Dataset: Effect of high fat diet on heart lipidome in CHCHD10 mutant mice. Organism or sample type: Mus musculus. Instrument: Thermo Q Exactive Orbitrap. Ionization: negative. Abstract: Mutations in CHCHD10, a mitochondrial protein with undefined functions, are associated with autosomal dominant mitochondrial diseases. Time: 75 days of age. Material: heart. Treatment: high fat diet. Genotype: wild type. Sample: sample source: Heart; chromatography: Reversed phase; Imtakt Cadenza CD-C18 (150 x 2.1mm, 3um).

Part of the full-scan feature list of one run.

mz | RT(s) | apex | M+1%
714.5085 | 1055 | 1.1e7 | 42
746.5690 | 1055 | 8.7e5 | 45
831.4894 | 1055 | 6.0e5 | -
866.5934 | 1055 | 5.6e5 | 54
1462.0290 | 1057 | 6.1e5 | 106
814.5011 | 1058 | 4.9e6 | 49
746.5138 | 1059 | 2.5e8 | 49
1494.0330 | 1059 | 9.4e6 | 97
809.5088 | 1059 | 1.1e6 | -
1516.0121 | 1059 | 7.3e5 | 95
1365.9758 | 1059 | 5.7e5 | -
580.4949 | 1061 | 3.2e6 | 43
1488.0432 | 1061 | 8.8e5 | 117
740.5249 | 1062 | 1.4e7 | 47
776.5224 | 1062 | 4.9e6 | 49
597.4850 | 1062 | 1.8e6 | 36
791.5924 | 1062 | 6.0e5 | 38
836.5452 | 1063 | 1.3e7 | 51
812.5451 | 1063 | 8.6e6 | 50
1520.0486 | 1063 | 5.7e6 | 100
918.5873 | 1063 | 2.6e6 | 62
1233.7829 | 1063 | 5.9e5 | 61
325.1844 | 1063 | 5.8e5 | -
772.5290 | 1066 | 1.1e8 | 50
1546.0638 | 1066 | 1.8e6 | 100
840.5164 | 1067 | 3.0e6 | 48
812.5820 | 1068 | 5.6e6 | 54
952.5920 | 1068 | 1.4e6 | 56
838.5969 | 1069 | 6.2e6 | 53
786.5654 | 1069 | 2.6e6 | 49
761.5341 | 1070 | 1.8e6 | 43
816.5781 | 1070 | 1.5e6 | 66
1580.1053 | 1070 | 8.6e5 | 123
854.5928 | 1074 | 1.5e7 | 53
913.5818 | 1074 | 3.9e6 | 57
904.6077 | 1074 | 9.6e5 | 54
878.5927 | 1075 | 3.7e8 | 55
946.5798 | 1075 | 4.8e6 | 58
868.5645 | 1075 | 2.9e6 | 52
818.5701 | 1075 | 2.9e6 | 53
895.5818 | 1075 | 2.7e6 | -
219.6506 | 1075 | 9.2e5 | -
799.5488 | 1075 | 8.1e5 | 42
764.5242 | 1077 | 1.6e7 | 45
878.4776 | 1077 | 7.4e5 | -
1598.1141 | 1077 | 5.4e5 | 95
887.5655 | 1078 | 2.7e6 | 50
1583.1212 | 1078 | 5.5e5 | 55
1543.1449 | 1080 | 1.1e6 | 96
922.5810 | 1080 | 1.1e6 | 45
798.5443 | 1080 | 9.5e5 | -
896.5857 | 1081 | 1.5e6 | -
709.5524 | 1082 | 2.4e7 | 40
790.5397 | 1083 | 1.9e7 | 51
708.5463 | 1083 | 1.5e6 | -
777.5391 | 1084 | 6.1e5 | -
858.5277 | 1084 | 5.4e5 | 51
767.5432 | 1085 | 9.7e5 | -
836.5821 | 1086 | 2.7e6 | 58
1556.1069 | 1086 | 1.5e6 | 86
788.5817 | 1086 | 1.1e6 | 54
722.5138 | 1088 | 9.4e7 | 45
752.5235 | 1088 | 2.9e6 | 42
790.5016 | 1088 | 2.4e6 | 39
1446.0342 | 1088 | 1.6e6 | 69
814.5968 | 1088 | 5.8e5 | 47
894.5868 | 1089 | 1.1e6 | -
1472.0494 | 1090 | 8.8e5 | 112
768.5320 | 1090 | 8.1e5 | 48
778.5610 | 1091 | 9.6e7 | 45
838.5605 | 1091 | 1.7e7 | 53
1482.0903 | 1091 | 2.5e6 | 95
846.5479 | 1091 | 2.0e6 | 44
1456.0753 | 1091 | 1.9e6 | 77
760.5294 | 1091 | 1.5e6 | -
1512.1222 | 1091 | 1.3e6 | 68
816.5171 | 1091 | 1.0e6 | 35
718.5383 | 1091 | 1.0e6 | 43
934.6481 | 1091 | 6.0e5 | 66
748.5291 | 1093 | 5.8e7 | 50
795.5505 | 1093 | 1.5e6 | 60
592.5290 | 1094 | 6.0e6 | 32
1538.1354 | 1094 | 3.9e6 | 90
565.5099 | 1094 | 3.2e6 | 35
872.5624 | 1094 | 3.1e6 | 48
863.5656 | 1094 | 2.3e6 | 53
1508.1062 | 1094 | 2.2e6 | 87
821.5665 | 1094 | 1.9e6 | 44
643.5263 | 1094 | 1.8e6 | 44
794.5461 | 1094 | 1.4e6 | -
715.5726 | 1094 | 1.4e6 | -
928.5924 | 1094 | 6.7e5 | 52
804.5767 | 1096 | 2.0e8 | 47
1564.1531 | 1096 | 4.1e6 | 95
1535.1796 | 1096 | 1.8e6 | 102
1279.0685 | 1096 | 1.8e6 | 72
1253.0533 | 1096 | 1.3e6 | 71
843.5862 | 1096 | 8.0e5 | 45
775.5978 | 1097 | 4.6e7 | 46
774.5451 | 1097 | 6.0e6 | 41
575.5387 | 1098 | 6.2e7 | 38
574.5326 | 1098 | 4.2e6 | -
529.5326 | 1098 | 2.0e6 | 33
744.5549 | 1098 | 1.7e6 | 54
1588.1474 | 1098 | 8.7e5 | 131
804.6396 | 1098 | 7.0e5 | -
1585.1937 | 1099 | 1.6e6 | 99
1558.1207 | 1099 | 8.9e5 | 84
553.4952 | 1099 | 6.2e5 | -
854.5924 | 1101 | 3.7e8 | 53
794.5738 | 1101 | 3.0e6 | 55
844.5639 | 1101 | 2.7e6 | 52
213.6507 | 1101 | 9.8e5 | -
568.4938 | 1101 | 6.6e5 | -
922.5801 | 1104 | 3.8e6 | 48
871.5817 | 1104 | 2.4e6 | 44
854.7027 | 1104 | 7.7e5 | -
880.6074 | 1105 | 3.2e7 | 57
1321.0796 | 1105 | 1.5e6 | 91
1465.9696 | 1105 | 5.6e5 | -
1550.1158 | 1106 | 2.0e6 | 85
1521.1391 | 1106 | 6.8e5 | 63
816.5554 | 1107 | 2.4e6 | 53
889.5822 | 1107 | 1.1e6 | 49
902.5917 | 1107 | 8.4e5 | 66
760.5296 | 1108 | 4.4e6 | 52
698.5135 | 1108 | 4.1e6 | 41
766.5402 | 1108 | 3.7e6 | 48
751.5484 | 1108 | 1.8e6 | 21
789.9727 | 1108 | 5.5e5 | 47
790.5401 | 1109 | 5.5e8 | 50
1582.0853 | 1109 | 2.0e7 | 101
801.6129 | 1109 | 5.3e6 | 57
791.1262 | 1109 | 7.4e5 | 42
1547.1526 | 1111 | 7.0e5 | 90
858.5268 | 1112 | 5.0e6 | 56
853.5356 | 1112 | 8.3e5 | -
1580.0865 | 1112 | 7.8e5 | 74
788.5460 | 1113 | 1.9e7 | 47
724.5298 | 1114 | 2.1e6 | 51
864.5728 | 1115 | 5.8e5 | 54
1576.1325 | 1116 | 5.6e6 | 102
775.5505 | 1117 | 6.3e6 | 51
862.5968 | 1117 | 4.3e6 | 49
830.5926 | 1119 | 1.6e8 | 51
838.5973 | 1119 | 2.3e6 | 59
820.5636 | 1119 | 1.5e6 | 54
770.5699 | 1119 | 1.4e6 | 48
736.5306 | 1119 | 6.5e5 | 43
898.5799 | 1121 | 3.8e6 | 46
847.5823 | 1121 | 2.0e6 | 50
892.6087 | 1122 | 1.1e6 | 61
1534.1207 | 1122 | 5.9e5 | 96
748.5293 | 1123 | 1.9e7 | 51
814.5603 | 1123 | 5.8e5 | 57
690.5085 | 1124 | 1.2e6 | 43
816.5176 | 1124 | 6.2e5 | 52
774.5448 | 1128 | 4.0e6 | -
1261.8156 | 1128 | 7.9e5 | 75
716.5243 | 1129 | 9.7e6 | 43
906.6237 | 1129 | 2.5e6 | 51
1552.1323 | 1129 | 1.1e6 | 106
1251.7949 | 1129 | 9.2e5 | 69
1484.0702 | 1130 | 6.1e5 | 96
801.5656 | 1131 | 1.8e6 | 47
1558.0827 | 1131 | 1.5e6 | 79
840.6117 | 1132 | 1.6e6 | 52
1556.0674 | 1132 | 7.2e5 | -
766.5400 | 1134 | 4.4e8 | 48
1534.0856 | 1134 | 1.9e7 | 102
834.5277 | 1134 | 6.3e6 | 49
864.6126 | 1134 | 2.2e6 | 51
829.5350 | 1134 | 1.1e6 | 40
880.6077 | 1135 | 3.7e7 | 53
1235.8004 | 1135 | 2.4e6 | 83
1560.0975 | 1135 | 1.9e6 | 88
736.5303 | 1135 | 1.8e6 | 50
1510.0843 | 1135 | 5.5e5 | 97
792.5542 | 1136 | 2.3e7 | 47
777.6112 | 1136 | 1.1e6 | 53
1557.0716 | 1136 | 8.8e5 | -
948.5944 | 1136 | 5.9e5 | 60
1578.1465 | 1137 | 1.3e6 | 80
856.6076 | 1139 | 2.1e7 | 51
762.5703 | 1139 | 2.0e6 | 46
818.5932 | 1142 | 3.1e6 | 52
924.5957 | 1142 | 6.6e5 | 51
788.5817 | 1143 | 5.2e6 | 41
838.5970 | 1143 | 3.1e6 | 50
1233.7353 | 1144 | 4.9e6 | 78
789.6139 | 1144 | 2.9e6 | 54
868.6072 | 1145 | 1.3e6 | 56
810.5275 | 1146 | 1.6e6 | 42
742.5402 | 1148 | 5.2e7 | 46
800.5601 | 1148 | 4.7e6 | 61
572.4820 | 1148 | 3.1e6 | 38
1518.0905 | 1148 | 2.8e6 | 93
1542.0899 | 1148 | 1.1e6 | 83
582.5106 | 1150 | 5.1e7 | 39
599.5008 | 1150 | 1.4e7 | 40
650.4982 | 1150 | 1.6e6 | 45
536.5046 | 1150 | 1.6e6 | 40
1312.0562 | 1151 | 1.5e6 | 94
804.5537 | 1151 | 1.1e6 | 52
774.5450 | 1152 | 2.6e8 | 50
1550.0956 | 1152 | 8.1e6 | 95
780.5543 | 1152 | 2.6e6 | 52
764.5832 | 1152 | 1.7e6 | 51
750.5450 | 1153 | 2.3e7 | 49
842.5324 | 1153 | 5.9e6 | 49
790.5960 | 1153 | 3.8e6 | 44
1526.0955 | 1153 | 1.5e6 | 96
815.6298 | 1153 | 9.0e5 | 53
1572.0767 | 1153 | 6.4e5 | 98
837.5401 | 1154 | 8.8e5 | 54
859.5211 | 1155 | 6.6e5 | 35
840.6131 | 1158 | 1.8e6 | 55
844.6079 | 1158 | 7.2e5 | 56
625.5165 | 1159 | 5.7e6 | 41
608.5265 | 1160 | 1.1e7 | 40
598.4979 | 1160 | 1.3e6 | -
950.6105 | 1160 | 9.9e5 | 56
818.5697 | 1160 | 7.3e5 | 53
866.6296 | 1160 | 5.5e5 | 52
882.6236 | 1161 | 2.6e7 | 55
1209.7351 | 1161 | 1.3e6 | 64
1568.1055 | 1161 | 9.5e5 | 85
906.6247 | 1161 | 8.0e5 | 60
1159.7199 | 1161 | 7.5e5 | 69
899.6140 | 1161 | 6.5e5 | 52
792.5555 | 1163 | 9.8e7 | 52
860.5434 | 1163 | 3.4e6 | 50
1586.1160 | 1163 | 1.5e6 | 98
768.5552 | 1167 | 9.0e6 | 48
1249.8161 | 1167 | 9.0e5 | 65
1544.1055 | 1170 | 7.1e5 | 100
1207.7175 | 1172 | 1.1e6 | 73
674.5131 | 1172 | 7.0e5 | 36
1185.7357 | 1173 | 3.4e7 | 71
818.5328 | 1173 | 2.9e6 | 46
780.5541 | 1173 | 1.4e6 | 47
813.5405 | 1173 | 5.7e5 | 49
750.5450 | 1174 | 1.1e8 | 49
700.5293 | 1174 | 6.7e6 | 43
1502.0961 | 1174 | 1.5e6 | 91
962.6789 | 1174 | 1.1e6 | 66
1528.1117 | 1174 | 7.7e5 | 108
1512.1368 | 1175 | 7.5e5 | 101
874.5783 | 1175 | 6.7e5 | 51
776.5604 | 1176 | 3.0e7 | 47
806.5926 | 1176 | 2.8e7 | 50
1538.1530 | 1177 | 3.1e6 | 87
1564.1672 | 1177 | 1.1e6 | 92
1594.1987 | 1177 | 9.8e5 | 77
832.6083 | 1180 | 1.7e8 | 51
822.5802 | 1180 | 1.9e6 | 58
900.5958 | 1181 | 3.7e6 | 51
772.5863 | 1181 | 1.3e6 | 53
849.5975 | 1182 | 2.3e6 | 51
1591.2378 | 1182 | 1.4e6 | 85
803.6295 | 1183 | 4.2e7 | 50
584.5266 | 1183 | 1.1e6 | 38
743.6041 | 1183 | 1.1e6 | 41
842.5911 | 1183 | 7.5e5 | 49
871.6160 | 1184 | 1.2e6 | 48
820.6198 | 1184 | 8.3e5 | 42
855.6601 | 1185 | 9.2e6 | 50
1236.7546 | 1185 | 1.5e6 | 46
794.5714 | 1188 | 2.7e7 | 50
858.6236 | 1188 | 1.7e7 | 51
818.5715 | 1188 | 1.1e6 | 50
816.5776 | 1188 | 7.7e5 | 55
754.5674 | 1188 | 6.0e5 | 20
1211.7517 | 1189 | 2.8e6 | 81
1235.7507 | 1189 | 1.8e6 | -
862.5585 | 1189 | 9.3e5 | 53
726.5453 | 1190 | 1.4e7 | 46
829.6454 | 1190 | 8.2e6 | 49
778.5764 | 1190 | 5.2e6 | 49
926.6113 | 1190 | 7.7e5 | 47
788.5617 | 1190 | 7.6e5 | 48
764.5604 | 1190 | 6.2e5 | 51
596.5266 | 1192 | 2.1e6 | 41
649.5145 | 1192 | 1.3e6 | 40
613.5166 | 1192 | 1.0e6 | 39
581.5269 | 1193 | 2.4e7 | 38
598.5170 | 1195 | 1.2e7 | 38
571.4982 | 1195 | 2.4e6 | 39
1279.8269 | 1195 | 6.0e5 | 73
1263.8330 | 1197 | 1.6e6 | 78
802.5771 | 1197 | 9.4e5 | 51
844.5482 | 1200 | 1.2e6 | 50
776.5609 | 1202 | 1.5e7 | 48
718.5404 | 1203 | 3.1e6 | 45
744.5563 | 1206 | 3.1e7 | 46
753.5641 | 1206 | 1.1e6 | -
812.5438 | 1208 | 2.5e6 | 44
829.5344 | 1208 | 7.7e5 | 39
875.6872 | 1209 | 1.2e6 | 50
846.6246 | 1211 | 1.6e6 | 52
770.5719 | 1213 | 3.2e6 | 48
805.6448 | 1213 | 7.0e5 | 50
884.6399 | 1213 | 5.7e5 | -
1161.7372 | 1215 | 7.7e5 | 65
800.6271 | 1215 | 7.5e5 | 47
849.6711 | 1215 | 5.4e5 | 55
1209.7341 | 1217 | 1.5e6 | 73
885.6362 | 1217 | 6.7e5 | 44
1187.7521 | 1218 | 1.5e7 | 71
817.6458 | 1218 | 5.9e6 | 49
828.5926 | 1218 | 3.1e6 | 55
802.5767 | 1222 | 3.0e7 | 53
778.5767 | 1223 | 2.5e7 | 49
870.5641 | 1223 | 1.9e6 | 55
887.5544 | 1223 | 5.7e5 | 54
1213.7676 | 1224 | 4.2e6 | 74
843.6608 | 1224 | 2.5e6 | 52
846.5640 | 1224 | 1.7e6 | 55
792.6136 | 1224 | 1.1e6 | 48
863.5546 | 1225 | 5.6e5 | 47
610.5423 | 1229 | 5.1e7 | 42
627.5322 | 1229 | 2.8e7 | 42
600.5139 | 1229 | 1.0e7 | 41
564.5352 | 1229 | 1.3e6 | 40
678.5298 | 1229 | 1.3e6 | 47
780.5897 | 1234 | 4.2e6 | 52
626.5294 | 1236 | 3.4e6 | -
636.5580 | 1237 | 1.5e7 | 43
653.5482 | 1237 | 1.0e7 | 43
990.7114 | 1238 | 1.1e6 | 54
778.5766 | 1241 | 1.6e7 | 50
860.6397 | 1241 | 4.3e6 | 51
805.5959 | 1241 | 1.9e6 | -
702.5453 | 1241 | 1.5e6 | 38
846.5646 | 1241 | 1.1e6 | 48
688.5894 | 1241 | 7.4e5 | 48
705.5798 | 1241 | 5.6e5 | 42
857.6764 | 1243 | 3.8e7 | 54
728.5610 | 1243 | 4.8e6 | 47
834.6243 | 1243 | 3.3e6 | 52
925.6641 | 1243 | 3.1e6 | 52
874.6661 | 1243 | 2.4e6 | 56
847.6468 | 1243 | 9.7e5 | -
797.6490 | 1243 | 7.2e5 | 46
1189.7679 | 1244 | 2.7e6 | 66
831.6614 | 1248 | 4.4e7 | 51
821.6329 | 1248 | 1.2e6 | 49
899.6483 | 1250 | 3.4e6 | 55
848.6507 | 1250 | 2.9e6 | 54
771.6339 | 1250 | 8.5e5 | 43
844.6087 | 1250 | 7.7e5 | 46
916.6383 | 1251 | 6.3e5 | 49
967.6358 | 1251 | 6.0e5 | 56
1215.7837 | 1252 | 1.2e6 | 73
781.5957 | 1252 | 1.0e6 | 29
754.5769 | 1254 | 2.2e6 | 45
612.5585 | 1256 | 6.4e5 | 40
641.5484 | 1261 | 2.4e6 | 43
624.5583 | 1263 | 2.7e6 | 44
772.5876 | 1263 | 1.6e6 | 49
804.5932 | 1263 | 1.1e6 | 50
614.5294 | 1263 | 7.2e5 | 43
746.5720 | 1265 | 1.2e6 | 47
609.5586 | 1266 | 1.2e7 | 41
626.5486 | 1266 | 9.8e6 | 40
677.5461 | 1266 | 8.3e5 | 40
599.5301 | 1267 | 2.1e6 | 40
650.5741 | 1269 | 1.4e6 | 46
667.5644 | 1270 | 1.2e6 | 46
854.6745 | 1270 | 5.9e5 | 53
833.6768 | 1272 | 8.8e5 | 48
828.6596 | 1276 | 1.3e6 | 54
913.6655 | 1276 | 1.2e6 | 53
845.6781 | 1277 | 8.6e6 | 53
862.6673 | 1277 | 1.2e6 | 50
806.6093 | 1281 | 1.7e6 | 54
808.6235 | 1289 | 6.0e5 | 50
638.5738 | 1291 | 3.1e7 | 45
655.5640 | 1291 | 1.7e7 | 42
628.5452 | 1291 | 6.2e6 | 41
706.5612 | 1291 | 7.8e5 | 42
592.5662 | 1291 | 7.7e5 | 40
690.6049 | 1292 | 8.5e6 | 47
707.5949 | 1292 | 4.5e6 | 50
680.5763 | 1292 | 1.8e6 | -
664.5894 | 1296 | 1.2e7 | 47
756.5921 | 1296 | 9.5e5 | 50
730.5767 | 1296 | 8.3e5 | 42
681.5794 | 1297 | 7.2e6 | 45
654.5607 | 1297 | 2.3e6 | -
859.6923 | 1301 | 2.6e7 | 55
927.6799 | 1301 | 2.9e6 | 54
995.6674 | 1301 | 5.8e5 | 58
876.6819 | 1302 | 3.2e6 | 51
849.6639 | 1302 | 1.1e6 | 53
944.6692 | 1302 | 8.0e5 | 57
652.5901 | 1315 | 4.3e6 | 44
669.5803 | 1315 | 3.4e6 | 44
642.5614 | 1315 | 1.0e6 | 42
678.6055 | 1319 | 3.6e6 | 46
